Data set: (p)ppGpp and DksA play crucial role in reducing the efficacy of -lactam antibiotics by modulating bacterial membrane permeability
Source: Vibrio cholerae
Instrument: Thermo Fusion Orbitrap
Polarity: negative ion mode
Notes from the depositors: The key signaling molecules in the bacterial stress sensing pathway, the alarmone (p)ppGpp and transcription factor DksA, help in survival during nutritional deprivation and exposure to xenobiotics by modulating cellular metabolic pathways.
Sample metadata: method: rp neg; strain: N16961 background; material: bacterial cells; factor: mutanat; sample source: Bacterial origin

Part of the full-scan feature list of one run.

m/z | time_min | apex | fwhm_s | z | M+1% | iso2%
236.996 | 8.58 | 2.2e4 | 55 | - | - | -
255.922 | 8.58 | 1.9e4 | 153 | - | - | -
243.006 | 8.58 | 1.6e4 | 55 | - | - | -
233.004 | 8.58 | 1.3e4 | 41 | - | - | -
396.994 | 8.58 | 1.0e4 | 48 | - | - | -
379.004 | 8.58 | 9.8e3 | 41 | - | - | -
317.893 | 8.58 | 9.1e3 | 96 | - | - | -
332.922 | 8.58 | 8.8e3 | 99 | - | - | -
248.979 | 8.58 | 7.5e3 | 32 | - | - | -
350.928 | 8.61 | 2.1e4 | 199 | - | - | -
325.013 | 8.61 | 1.9e4 | 18 | - | - | -
447.130 | 8.61 | 1.9e4 | 7 | - | - | -
281.006 | 8.61 | 1.0e4 | 32 | - | - | -
309.014 | 8.61 | 9.9e3 | 21 | - | - | -
454.997 | 8.61 | 7.0e3 | 14 | - | - | -
198.932 | 8.61 | 6.3e3 | 43 | - | - | -
365.025 | 8.64 | 1.6e4 | 57 | - | - | -
351.045 | 8.64 | 1.5e4 | 48 | - | - | -
174.999 | 8.64 | 1.5e4 | 23 | - | - | -
195.005 | 8.64 | 1.4e4 | 21 | - | - | -
315.028 | 8.64 | 1.2e4 | 48 | - | - | -
163.040 | 8.64 | 1.1e4 | 25 | - | - | -
185.082 | 8.64 | 1.1e4 | 152 | - | - | -
274.976 | 8.64 | 7.0e3 | 7 | - | - | -
159.103 | 8.67 | 3.3e4 | 7 | - | - | -
215.922 | 8.67 | 2.3e4 | 108 | - | - | -
152.035 | 8.67 | 2.2e4 | 9 | - | - | -
343.979 | 8.67 | 1.2e4 | 9 | - | - | -
261.016 | 8.67 | 1.2e4 | 18 | - | - | -
411.881 | 8.67 | 1.1e4 | 174 | - | - | -
239.093 | 8.67 | 9.9e3 | 7 | - | - | -
301.048 | 8.67 | 8.5e3 | 36 | - | - | -
185.911 | 8.67 | 8.1e3 | 57 | - | - | -
303.028 | 8.67 | 6.5e3 | 23 | - | - | -
242.986 | 8.70 | 3.2e4 | 28 | - | - | -
278.991 | 8.70 | 2.2e4 | 12 | - | - | -
265.011 | 8.70 | 1.5e4 | 44 | - | - | -
297.017 | 8.70 | 1.3e4 | 50 | - | - | -
333.054 | 8.70 | 8.0e3 | 12 | - | - | -
521.855 | 8.70 | 7.5e3 | 83 | - | - | -
393.019 | 8.70 | 6.1e3 | 27 | - | - | -
252.991 | 8.73 | 2.4e4 | 55 | - | - | -
294.999 | 8.73 | 2.1e4 | 25 | - | - | -
263.012 | 8.73 | 1.8e4 | 52 | - | - | -
205.009 | 8.73 | 1.4e4 | 62 | - | - | -
249.016 | 8.73 | 9.3e3 | 39 | - | - | -
487.004 | 8.73 | 9.2e3 | 28 | - | - | -
346.997 | 8.73 | 9.0e3 | 46 | - | - | -
477.002 | 8.73 | 8.3e3 | 27 | - | - | -
393.894 | 8.73 | 8.1e3 | 78 | - | - | -
444.891 | 8.73 | 7.6e3 | 28 | - | - | -
364.878 | 8.73 | 7.4e3 | 73 | - | - | -
288.992 | 8.76 | 3.2e4 | 66 | - | - | -
260.997 | 8.76 | 3.0e4 | 30 | - | - | -
323.909 | 8.76 | 3.0e4 | 135 | - | - | -
339.009 | 8.76 | 2.9e4 | 44 | - | - | -
311.013 | 8.76 | 2.8e4 | 27 | - | - | -
269.002 | 8.76 | 2.5e4 | 57 | - | - | -
257.002 | 8.76 | 2.4e4 | 39 | - | - | -
218.989 | 8.76 | 2.1e4 | 43 | - | - | -
319.039 | 8.76 | 2.0e4 | 60 | - | - | -
175.969 | 8.76 | 1.8e4 | 233 | - | - | -
397.031 | 8.76 | 1.4e4 | 48 | - | - | -
342.003 | 8.76 | 1.3e4 | 21 | - | - | -
486.903 | 8.76 | 1.1e4 | 101 | - | - | -
162.999 | 8.76 | 1.1e4 | 25 | - | - | -
317.951 | 8.76 | 8.6e3 | 69 | - | - | -
354.984 | 8.79 | 3.3e4 | 44 | - | - | -
369.036 | 8.79 | 3.3e4 | 50 | - | - | -
292.987 | 8.79 | 3.2e4 | 30 | - | - | -
383.015 | 8.79 | 3.2e4 | 50 | - | - | -
374.907 | 8.79 | 3.0e4 | 124 | - | - | -
342.984 | 8.79 | 2.0e4 | 30 | - | - | -
202.994 | 8.79 | 1.8e4 | 62 | - | - | -
285.017 | 8.79 | 1.4e4 | 64 | - | - | -
445.032 | 8.79 | 1.3e4 | 53 | - | - | -
375.985 | 8.79 | 1.2e4 | 37 | - | - | -
396.891 | 8.79 | 1.2e4 | 71 | - | - | -
369.019 | 8.79 | 1.1e4 | 34 | - | - | -
498.916 | 8.79 | 9.9e3 | 44 | - | - | -
309.977 | 8.79 | 8.8e3 | 7 | - | - | -
401.025 | 8.79 | 8.5e3 | 16 | - | - | -
409.030 | 8.79 | 8.1e3 | 14 | - | - | -
212.998 | 8.79 | 7.8e3 | 25 | - | - | -
514.893 | 8.82 | 2.8e4 | 107 | - | - | -
327.006 | 8.82 | 2.1e4 | 46 | - | - | -
463.022 | 8.82 | 1.8e4 | 87 | - | - | -
224.979 | 8.82 | 1.3e4 | 11 | - | - | -
371.993 | 8.82 | 1.1e4 | 30 | - | - | -
200.998 | 8.82 | 1.1e4 | 37 | - | - | -
288.937 | 8.82 | 9.7e3 | 106 | - | - | -
462.879 | 8.82 | 8.3e3 | 135 | - | - | -
459.011 | 8.82 | 7.8e3 | 11 | - | - | -
324.993 | 8.85 | 2.6e4 | 44 | - | - | -
481.012 | 8.85 | 2.2e4 | 93 | - | - | -
394.891 | 8.85 | 2.1e4 | 250 | - | - | -
313.120 | 8.85 | 2.1e4 | 16 | - | - | -
582.881 | 8.85 | 1.8e4 | 137 | - | - | -
308.916 | 8.85 | 1.7e4 | 98 | - | - | -
459.884 | 8.85 | 1.6e4 | 101 | - | - | -
298.997 | 8.85 | 1.3e4 | 57 | - | - | -
148.950 | 8.85 | 1.2e4 | 117 | - | - | -
269.022 | 8.85 | 1.2e4 | 36 | - | - | -
446.991 | 8.85 | 8.4e3 | 16 | - | - | -
299.033 | 8.85 | 8.1e3 | 18 | - | - | -
223.097 | 8.88 | 2.7e4 | 11 | - | - | -
363.009 | 8.88 | 1.4e4 | 44 | - | - | -
301.008 | 8.88 | 1.4e4 | 34 | - | - | -
650.869 | 8.88 | 1.1e4 | 87 | - | - | -
415.021 | 8.91 | 2.5e4 | 57 | - | - | -
537.901 | 8.91 | 2.0e4 | 119 | - | - | -
588.898 | 8.91 | 1.9e4 | 103 | - | - | -
368.890 | 8.91 | 1.7e4 | 144 | - | - | -
510.881 | 8.91 | 1.6e4 | 80 | - | - | -
160.976 | 8.91 | 1.5e4 | 206 | - | - | -
229.009 | 8.91 | 1.4e4 | 21 | - | - | -
504.865 | 8.91 | 1.1e4 | 76 | - | - | -
355.004 | 8.91 | 1.1e4 | 9 | - | - | -
228.964 | 8.91 | 9.2e3 | 69 | - | - | -
194.924 | 8.91 | 7.7e3 | 14 | - | - | -
335.014 | 8.94 | 3.1e4 | 69 | - | - | -
469.913 | 8.94 | 2.8e4 | 163 | - | - | -
250.995 | 8.94 | 2.7e4 | 60 | - | - | -
322.977 | 8.94 | 2.5e4 | 27 | - | - | -
317.023 | 8.94 | 1.8e4 | 53 | - | - | -
389.025 | 8.94 | 1.3e4 | 20 | - | - | -
424.012 | 8.94 | 1.3e4 | 21 | - | - | -
197.003 | 8.94 | 1.1e4 | 7 | - | - | -
216.937 | 8.94 | 1.0e4 | 82 | - | - | -
335.034 | 8.94 | 1.0e4 | 39 | - | - | -
275.012 | 8.94 | 9.2e3 | 30 | - | - | -
277.011 | 8.94 | 9.0e3 | 27 | - | - | -
283.001 | 8.97 | 2.9e4 | 57 | - | - | -
447.027 | 8.97 | 2.5e4 | 52 | - | - | -
343.019 | 8.97 | 2.5e4 | 37 | - | - | -
255.006 | 8.97 | 2.0e4 | 44 | - | - | -
227.011 | 8.97 | 1.9e4 | 28 | - | - | -
353.025 | 8.97 | 1.8e4 | 59 | - | - | -
146.961 | 8.97 | 1.8e4 | 34 | - | - | -
270.981 | 8.97 | 1.6e4 | 30 | - | - | -
220.984 | 8.97 | 1.6e4 | 41 | - | - | -
243.956 | 8.97 | 1.6e4 | 185 | - | - | -
383.051 | 8.97 | 1.2e4 | 36 | - | - | -
545.229 | 8.97 | 1.2e4 | 39 | - | - | -
873.491 | 8.97 | 1.1e4 | 18 | - | - | -
533.026 | 8.97 | 9.6e3 | 20 | - | - | -
344.996 | 9.00 | 3.1e4 | 32 | - | - | -
274.992 | 9.00 | 2.9e4 | 34 | - | - | -
286.992 | 9.00 | 2.8e4 | 39 | - | - | -
371.015 | 9.00 | 2.7e4 | 59 | - | - | -
404.981 | 9.00 | 2.3e4 | 45 | - | - | -
401.042 | 9.00 | 2.1e4 | 46 | - | - | -
348.993 | 9.00 | 2.0e4 | 57 | - | - | -
347.014 | 9.00 | 1.9e4 | 48 | - | - | -
254.986 | 9.00 | 1.9e4 | 37 | - | - | -
543.213 | 9.00 | 1.9e4 | 76 | - | - | -
316.987 | 9.00 | 1.9e4 | 59 | - | - | -
379.931 | 9.00 | 1.4e4 | 144 | - | - | -
296.890 | 9.00 | 1.3e4 | 73 | - | - | -
289.028 | 9.00 | 1.3e4 | 32 | - | - | -
402.985 | 9.00 | 1.2e4 | 44 | - | - | -
329.023 | 9.00 | 9.8e3 | 44 | - | - | -
272.997 | 9.03 | 3.1e4 | 52 | - | - | -
315.008 | 9.03 | 3.0e4 | 43 | - | - | -
303.007 | 9.03 | 2.9e4 | 69 | - | - | -
271.001 | 9.03 | 2.7e4 | 78 | - | - | -
367.020 | 9.03 | 2.7e4 | 66 | - | - | -
267.006 | 9.03 | 2.0e4 | 59 | - | - | -
301.028 | 9.03 | 9.6e3 | 14 | - | - | -
319.019 | 9.06 | 2.5e4 | 32 | - | - | -
391.897 | 9.06 | 2.0e4 | 114 | - | - | -
349.029 | 9.06 | 1.8e4 | 34 | - | - | -
318.999 | 9.06 | 1.8e4 | 34 | - | - | -
236.979 | 9.06 | 1.7e4 | 18 | - | - | -
293.003 | 9.06 | 1.7e4 | 36 | - | - | -
359.993 | 9.06 | 1.3e4 | 14 | - | - | -
271.018 | 9.06 | 1.3e4 | 53 | - | - | -
162.982 | 9.09 | 2.7e4 | 53 | - | - | -
295.002 | 9.09 | 1.8e4 | 30 | - | - | -
339.025 | 9.09 | 1.7e4 | 25 | - | - | -
299.012 | 9.09 | 1.7e4 | 48 | - | - | -
385.031 | 9.09 | 1.5e4 | 46 | - | - | -
578.869 | 9.09 | 1.4e4 | 52 | - | - | -
251.011 | 9.09 | 1.4e4 | 55 | - | - | -
235.000 | 9.09 | 1.3e4 | 66 | - | - | -
507.029 | 9.09 | 1.0e4 | 20 | - | - | -
520.910 | 9.12 | 3.2e4 | 105 | - | - | -
312.991 | 9.12 | 2.4e4 | 18 | - | - | -
214.994 | 9.12 | 1.9e4 | 12 | - | - | -
292.983 | 9.12 | 1.8e4 | 25 | - | - | -
429.037 | 9.12 | 1.5e4 | 41 | - | - | -
427.021 | 9.12 | 1.4e4 | 39 | - | - | -
436.877 | 9.12 | 1.2e4 | 76 | - | - | -
527.872 | 9.12 | 1.2e4 | 78 | - | - | -
409.996 | 9.12 | 1.1e4 | 11 | - | - | -
565.032 | 9.12 | 1.0e4 | 21 | - | - | -
287.012 | 9.15 | 3.2e4 | 39 | - | - | -
258.981 | 9.15 | 3.2e4 | 30 | - | - | -
307.019 | 9.15 | 2.6e4 | 32 | - | - | -
442.894 | 9.15 | 2.5e4 | 85 | - | - | -
